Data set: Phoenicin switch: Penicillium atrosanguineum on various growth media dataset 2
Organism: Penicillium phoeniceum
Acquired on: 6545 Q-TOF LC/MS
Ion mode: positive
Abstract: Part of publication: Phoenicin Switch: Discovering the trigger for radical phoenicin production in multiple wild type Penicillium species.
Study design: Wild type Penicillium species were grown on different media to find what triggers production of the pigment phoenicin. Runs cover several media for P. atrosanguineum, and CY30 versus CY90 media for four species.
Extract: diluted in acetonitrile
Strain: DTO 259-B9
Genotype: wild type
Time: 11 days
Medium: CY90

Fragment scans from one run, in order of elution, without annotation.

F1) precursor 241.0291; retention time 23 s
(144.987,100);
(120.988,51);
(156.988,28);
(62.982,28);
(205.008,19);
(241.029,17);
(223.021,16);
(104.994,8);
(128.993,6)

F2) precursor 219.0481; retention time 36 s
(219.048,100);
(121.011,18);
(123.005,16);
(72.051,13);
(55.056,10);
(113.059,9);
(107.087,8);
(114.060,6)

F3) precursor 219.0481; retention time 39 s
(219.049,100);
(123.004,44);
(169.021,12);
(113.062,9);
(154.983,4)

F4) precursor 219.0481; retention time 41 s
(219.048,100);
(123.004,32);
(136.931,23);
(60.986,12);
(187.061,12);
(113.062,9);
(40.960,8);
(95.009,6)

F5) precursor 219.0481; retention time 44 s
(95.009,100);
(122.950,41);
(123.003,38);
(136.931,38);
(118.921,24);
(219.049,19);
(133.076,13);
(67.018,11);
(122.062,10);
(76.021,5);
(114.967,5)

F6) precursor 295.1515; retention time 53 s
(295.151,100);
(98.097,25);
(193.117,23);
(125.020,12);
(84.958,10);
(136.074,9);
(245.032,8);
(222.932,7);
(85.062,6);
(115.037,6);
(213.039,4)

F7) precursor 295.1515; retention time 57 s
(295.151,100);
(193.120,96);
(125.021,24);
(120.081,6);
(235.146,4);
(249.974,3);
(109.078,2)

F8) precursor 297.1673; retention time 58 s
(297.168,100);
(170.995,6);
(223.086,3);
(159.014,2)

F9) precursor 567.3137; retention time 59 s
(193.120,100);
(295.151,40);
(125.022,18);
(296.155,6);
(385.103,4);
(351.185,2)

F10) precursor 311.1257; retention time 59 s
(311.127,100);
(272.125,4)

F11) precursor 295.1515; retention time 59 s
(193.121,100);
(295.151,78);
(125.021,15);
(283.150,3);
(166.086,3);
(112.040,3);
(181.135,2);
(251.123,2)

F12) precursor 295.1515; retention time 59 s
(193.119,100);
(125.021,66);
(102.055,35);
(120.082,22);
(99.046,18);
(111.087,16);
(193.238,9)

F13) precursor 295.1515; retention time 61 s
(193.120,100);
(120.081,61);
(125.020,39);
(77.039,11);
(138.936,7);
(226.898,6);
(140.919,6);
(103.044,5);
(60.044,3);
(235.131,3)

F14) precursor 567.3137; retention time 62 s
(193.120,100);
(295.151,18);
(125.021,17);
(251.124,5);
(194.124,2)

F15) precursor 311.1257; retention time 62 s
(311.126,100);
(233.094,18);
(247.081,15);
(122.977,14);
(160.062,6)

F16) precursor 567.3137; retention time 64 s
(193.120,100);
(295.153,21);
(125.021,12);
(300.951,3);
(194.123,2)

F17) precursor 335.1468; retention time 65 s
(335.148,100);
(177.054,33);
(176.044,17);
(107.048,10);
(317.142,6);
(239.031,4);
(164.082,3);
(156.895,3);
(317.185,1)

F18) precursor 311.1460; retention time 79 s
(311.147,100);
(171.063,14);
(123.080,9);
(84.958,7);
(70.064,5)

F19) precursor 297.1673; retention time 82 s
(297.167,100);
(166.996,14);
(136.931,12);
(121.028,4);
(195.133,3);
(136.947,3);
(83.103,1)

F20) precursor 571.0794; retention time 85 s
(297.036,100);
(229.048,38);
(225.038,38);
(213.040,25);
(269.034,23);
(209.042,21);
(217.012,21);
(281.031,18);
(219.069,16);
(109.030,14);
(259.066,13);
(258.049,13);
(317.997,13);
(245.009,11);
(197.046,10);
(233.015,10);
(497.067,10);
(236.999,9)

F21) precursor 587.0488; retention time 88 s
(229.018,100);
(313.003,98);
(241.018,97);
(257.014,64);
(285.006,53);
(56.965,38);
(213.022,34);
(269.012,17);
(176.985,11);
(197.027,10);
(41.040,9);
(314.004,9);
(392.909,8);
(175.077,8);
(297.006,7);
(257.045,6);
(219.065,6);
(172.985,5)

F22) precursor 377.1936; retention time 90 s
(377.194,100);
(177.053,12);
(241.018,11);
(313.002,10);
(223.130,8);
(67.016,5);
(229.014,5);
(186.027,4);
(285.005,4);
(359.204,3);
(313.999,3);
(82.042,2);
(257.046,2);
(197.994,2);
(108.055,2);
(299.025,1);
(240.980,1);
(249.007,1)

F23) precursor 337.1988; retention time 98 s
(235.167,100);
(337.197,73);
(275.198,19);
(81.031,19);
(263.161,18);
(125.021,17);
(185.061,10);
(157.008,7);
(170.015,5);
(291.032,4);
(239.070,3);
(301.108,3)

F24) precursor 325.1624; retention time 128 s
(325.162,100);
(201.070,23);
(189.114,16);
(119.087,14);
(157.037,13);
(215.133,4)

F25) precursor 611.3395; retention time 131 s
(611.339,100);
(270.108,83);
(355.172,63);
(164.081,59);
(186.051,56);
(279.156,32);
(453.248,24);
(363.212,22);
(169.048,11);
(271.114,11);
(447.270,10);
(593.318,10);
(127.038,9);
(66.008,8);
(218.957,7);
(143.032,7);
(84.022,6);
(126.030,6)

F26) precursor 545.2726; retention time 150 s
(203.105,100);
(97.997,47);
(287.160,17);
(168.039,12);
(483.265,10);
(145.062,10);
(257.151,9);
(185.094,8);
(69.071,7);
(150.065,7);
(286.155,7);
(107.048,6);
(219.100,6);
(140.076,5);
(81.069,5);
(159.079,5);
(173.094,5);
(165.019,5)

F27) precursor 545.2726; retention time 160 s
(545.271,100);
(483.272,93);
(287.162,12);
(203.104,7);
(97.065,7);
(159.079,7);
(101.072,7);
(298.133,4);
(399.209,4);
(98.067,3);
(421.266,3);
(331.148,3);
(465.254,3);
(198.140,2);
(485.380,2);
(215.092,2)

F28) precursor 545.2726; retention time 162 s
(545.272,100);
(483.270,69);
(112.047,11);
(203.104,8);
(421.272,6);
(348.154,6);
(527.267,5);
(185.132,5);
(177.091,5);
(272.156,5);
(271.228,5);
(399.181,4);
(484.276,4);
(60.044,3);
(186.102,2);
(248.136,2);
(211.111,2);
(349.290,2)

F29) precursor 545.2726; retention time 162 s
(203.104,100);
(69.070,70);
(98.000,24);
(185.092,21);
(255.132,19);
(145.102,17);
(99.083,16);
(421.273,15);
(347.148,11);
(83.088,9);
(135.047,5)
